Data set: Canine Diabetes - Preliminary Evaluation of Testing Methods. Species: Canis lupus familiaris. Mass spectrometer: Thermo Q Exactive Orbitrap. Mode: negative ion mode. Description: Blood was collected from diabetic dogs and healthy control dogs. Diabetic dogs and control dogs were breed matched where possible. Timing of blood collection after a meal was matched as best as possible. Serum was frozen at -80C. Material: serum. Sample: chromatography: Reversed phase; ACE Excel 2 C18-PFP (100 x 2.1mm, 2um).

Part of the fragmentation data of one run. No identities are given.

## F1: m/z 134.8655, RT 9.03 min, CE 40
64.806:2 88.636:2 109.023:2 134.866:100

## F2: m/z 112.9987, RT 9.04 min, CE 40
68.995:100

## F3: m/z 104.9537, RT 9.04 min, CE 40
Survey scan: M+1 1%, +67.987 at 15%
52.310:71 57.576:68 74.400:74 76.840:100 76.958:75

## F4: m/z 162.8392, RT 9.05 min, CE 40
63.050:5 64.078:5 100.916:5 118.993:45 162.839:100

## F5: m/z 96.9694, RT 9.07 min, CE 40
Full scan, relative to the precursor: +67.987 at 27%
78.959:100 96.969:17

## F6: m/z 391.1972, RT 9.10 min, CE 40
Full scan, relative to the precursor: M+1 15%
58.902:78 92.087:96 349.893:93 363.324:100

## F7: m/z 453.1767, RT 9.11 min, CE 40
56.023:73 86.371:72 112.986:100 171.646:86 207.741:77 241.018:73

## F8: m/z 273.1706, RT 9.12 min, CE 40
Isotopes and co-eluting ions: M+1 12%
56.086:90 120.607:100 122.723:94 133.426:95 154.381:89 242.312:97

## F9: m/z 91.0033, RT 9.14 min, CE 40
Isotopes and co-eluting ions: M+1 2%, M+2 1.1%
53.892:99 65.014:97 65.475:84 66.590:100 82.710:97

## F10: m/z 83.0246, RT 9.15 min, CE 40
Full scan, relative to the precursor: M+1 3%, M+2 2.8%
66.959:1 68.001:1 83.025:100

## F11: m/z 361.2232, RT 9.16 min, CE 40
59.013:100 84.099:83 116.060:82 142.065:98 151.020:84 163.921:86 346.707:91

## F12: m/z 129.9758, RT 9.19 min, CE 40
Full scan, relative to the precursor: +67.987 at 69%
55.372:3 59.099:3 61.988:100 84.634:4

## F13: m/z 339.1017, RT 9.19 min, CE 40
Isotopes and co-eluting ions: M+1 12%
80.965:100 96.960:21 202.805:21 257.131:71 271.050:23

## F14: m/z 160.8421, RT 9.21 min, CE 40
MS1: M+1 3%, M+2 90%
57.009:3 59.013:5 71.013:3 73.029:6 104.986:4 125.055:3 132.081:3 132.982:4 160.842:100

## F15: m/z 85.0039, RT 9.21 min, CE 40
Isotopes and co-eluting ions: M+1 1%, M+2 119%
57.993:6 85.004:100

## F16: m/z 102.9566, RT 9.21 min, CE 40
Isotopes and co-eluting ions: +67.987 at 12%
59.013:100 74.962:16 92.081:14

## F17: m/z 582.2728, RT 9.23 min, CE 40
57.408:9 71.441:9 78.783:8 79.957:14 80.574:9 98.301:9 197.533:10 324.487:10 335.604:13 354.055:11 514.286:100

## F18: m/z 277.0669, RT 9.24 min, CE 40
56.062:16 126.900:16 141.093:30 146.023:15 209.080:100

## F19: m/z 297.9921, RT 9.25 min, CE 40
59.904:8 92.088:10 96.960:100 127.169:8 166.143:10 240.033:13 262.221:7

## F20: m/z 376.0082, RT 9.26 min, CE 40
91.923:45 96.960:100 103.080:39 118.942:74 119.992:39 182.084:37

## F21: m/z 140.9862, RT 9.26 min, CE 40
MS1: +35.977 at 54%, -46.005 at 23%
52.090:74 57.141:83 57.610:86 76.462:100 103.290:94 119.622:95

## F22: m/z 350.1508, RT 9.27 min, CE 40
58.799:96 74.520:89 129.827:95 245.753:100

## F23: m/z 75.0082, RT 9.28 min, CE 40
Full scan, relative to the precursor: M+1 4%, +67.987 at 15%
67.919:3 75.008:100

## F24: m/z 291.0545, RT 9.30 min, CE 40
79.957:100 92.087:38 126.996:23 152.098:13 196.075:87 211.098:17 216.966:12 291.055:17

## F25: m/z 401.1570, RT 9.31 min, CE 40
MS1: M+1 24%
92.087:65 99.008:53 113.024:100 135.874:53 199.990:58 277.984:49 308.785:49

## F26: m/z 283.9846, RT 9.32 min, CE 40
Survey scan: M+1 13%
75.926:6 102.887:5 119.050:100 135.045:12 147.022:7 160.041:24 199.008:25

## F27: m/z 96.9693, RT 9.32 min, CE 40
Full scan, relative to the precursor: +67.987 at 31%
78.959:100 96.969:16

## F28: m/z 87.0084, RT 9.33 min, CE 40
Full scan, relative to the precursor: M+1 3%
71.202:6 76.322:5 83.195:7 87.008:100

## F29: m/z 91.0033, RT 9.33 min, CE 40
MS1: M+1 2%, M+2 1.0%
55.813:100 74.149:93

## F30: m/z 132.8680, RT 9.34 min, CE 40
53.994:2 96.969:5 112.114:2 132.868:100

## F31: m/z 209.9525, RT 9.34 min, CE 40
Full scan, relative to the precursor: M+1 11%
126.996:16 128.993:100 129.996:22 209.952:6

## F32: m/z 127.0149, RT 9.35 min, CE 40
50.604:95 68.707:100 76.873:95

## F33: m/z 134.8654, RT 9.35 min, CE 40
132.939:2 134.866:100

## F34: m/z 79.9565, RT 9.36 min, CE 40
51.260:10 63.097:10 66.990:10 72.453:9 79.957:100

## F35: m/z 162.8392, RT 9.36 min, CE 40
53.010:2 118.993:20 119.045:3 162.839:100

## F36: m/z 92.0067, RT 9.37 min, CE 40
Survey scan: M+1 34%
64.007:2 65.014:100

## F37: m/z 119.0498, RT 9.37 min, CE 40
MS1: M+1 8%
55.649:1 93.439:1 114.501:1 119.051:100

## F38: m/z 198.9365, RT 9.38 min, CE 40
79.957:5 119.051:100

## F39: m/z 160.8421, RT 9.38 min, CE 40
71.013:3 73.029:4 74.893:2 104.986:3 132.982:2 160.842:100

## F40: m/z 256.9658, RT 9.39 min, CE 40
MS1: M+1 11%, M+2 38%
79.957:7 119.050:100 199.008:30

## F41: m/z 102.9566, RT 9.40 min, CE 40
59.013:100 74.962:26 75.008:12 98.563:11 99.521:11

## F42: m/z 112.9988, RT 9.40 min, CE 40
68.995:100

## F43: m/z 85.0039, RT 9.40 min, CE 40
57.993:3 65.048:1 66.039:1 71.047:2 85.004:100

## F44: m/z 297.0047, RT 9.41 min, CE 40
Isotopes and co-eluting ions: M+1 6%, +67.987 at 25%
61.899:4 79.957:19 119.050:10 134.038:100 149.061:75 229.017:48

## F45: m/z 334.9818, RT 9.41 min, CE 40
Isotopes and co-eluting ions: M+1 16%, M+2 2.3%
79.957:7 119.050:100 199.008:55

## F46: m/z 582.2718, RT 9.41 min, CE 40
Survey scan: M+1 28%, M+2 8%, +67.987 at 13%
79.957:13 80.965:3 106.981:6 124.008:12 284.074:3 404.766:2 514.285:100 515.287:3

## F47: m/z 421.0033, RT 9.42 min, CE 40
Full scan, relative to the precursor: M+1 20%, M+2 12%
79.957:5 119.050:100 199.008:38

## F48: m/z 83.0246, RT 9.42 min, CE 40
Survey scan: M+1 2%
68.001:1 80.920:1 83.025:100

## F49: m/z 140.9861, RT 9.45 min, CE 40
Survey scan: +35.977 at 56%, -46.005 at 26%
50.364:100 60.750:86 91.426:85 121.141:77

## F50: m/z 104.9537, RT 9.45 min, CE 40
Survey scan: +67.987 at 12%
92.214:100 99.559:92

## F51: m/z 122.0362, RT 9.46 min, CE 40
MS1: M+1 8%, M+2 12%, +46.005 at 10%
61.988:100 67.029:25 95.024:23 122.035:47

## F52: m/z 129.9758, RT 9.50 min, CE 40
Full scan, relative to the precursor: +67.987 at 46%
61.988:100 65.014:9 124.033:4

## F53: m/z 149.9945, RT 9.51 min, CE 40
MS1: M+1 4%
50.870:58 51.991:59 79.957:100 130.557:62

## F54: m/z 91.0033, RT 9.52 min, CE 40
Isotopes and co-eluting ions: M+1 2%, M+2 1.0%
62.927:50 65.014:100 78.974:45

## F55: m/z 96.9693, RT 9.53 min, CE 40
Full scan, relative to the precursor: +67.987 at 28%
78.959:100 96.969:17

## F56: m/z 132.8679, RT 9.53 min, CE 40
78.959:2 92.927:2 96.969:8 132.868:100

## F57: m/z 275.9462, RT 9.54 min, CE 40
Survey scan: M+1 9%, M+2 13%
180.967:100 195.990:23 275.946:14

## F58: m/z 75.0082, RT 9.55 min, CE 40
56.373:3 65.739:3 75.008:100

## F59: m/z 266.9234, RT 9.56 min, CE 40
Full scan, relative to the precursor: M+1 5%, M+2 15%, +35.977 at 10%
63.080:4 119.051:22 171.944:100 186.967:21 266.923:8

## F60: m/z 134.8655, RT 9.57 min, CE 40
65.014:2 134.866:100

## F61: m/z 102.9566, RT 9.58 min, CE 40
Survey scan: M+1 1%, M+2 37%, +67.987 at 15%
51.653:11 53.786:12 59.013:100 74.961:44 75.008:12 89.619:11

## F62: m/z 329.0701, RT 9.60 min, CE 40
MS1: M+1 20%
79.957:99 115.855:67 135.045:95 234.257:68 294.190:71 305.237:63 329.068:100

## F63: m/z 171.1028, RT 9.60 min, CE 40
68.995:11 76.957:16 102.957:8 126.881:100 171.103:51

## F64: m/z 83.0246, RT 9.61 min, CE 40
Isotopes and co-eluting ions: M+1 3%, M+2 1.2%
68.001:1 83.025:100

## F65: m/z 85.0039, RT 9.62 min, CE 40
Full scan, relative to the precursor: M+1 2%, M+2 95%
52.906:1 52.909:1 57.993:7 85.004:100

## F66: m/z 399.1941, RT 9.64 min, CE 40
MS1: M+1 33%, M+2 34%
84.028:97 123.869:94 128.157:94 303.248:100

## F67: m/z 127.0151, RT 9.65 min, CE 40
52.958:61 52.998:59 64.927:59 82.946:100 85.041:71 92.082:85

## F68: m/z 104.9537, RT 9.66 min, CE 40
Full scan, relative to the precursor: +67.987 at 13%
54.286:100 61.231:97 69.550:100

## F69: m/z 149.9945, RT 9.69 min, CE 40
79.957:66 83.025:95 106.005:93 149.994:100

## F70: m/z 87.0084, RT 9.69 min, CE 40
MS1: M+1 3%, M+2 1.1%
56.056:5 75.008:5 87.008:100

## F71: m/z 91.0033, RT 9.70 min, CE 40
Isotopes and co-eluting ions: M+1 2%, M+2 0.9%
51.747:100 52.223:88 53.873:94 58.050:93 58.721:80 70.853:99 74.447:97

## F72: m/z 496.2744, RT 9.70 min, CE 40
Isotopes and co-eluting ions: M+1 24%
79.957:15 103.965:12 304.938:13 345.372:16 496.279:100

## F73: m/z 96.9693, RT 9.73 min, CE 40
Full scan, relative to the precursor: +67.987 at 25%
78.959:100 96.969:17

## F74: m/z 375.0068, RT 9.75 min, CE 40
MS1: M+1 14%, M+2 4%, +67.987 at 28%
79.957:31 80.965:42 82.957:4 92.081:9 102.956:7 120.890:4 136.923:32 164.918:42 165.092:90 245.049:100 267.057:5 329.000:10 350.689:8 360.774:5
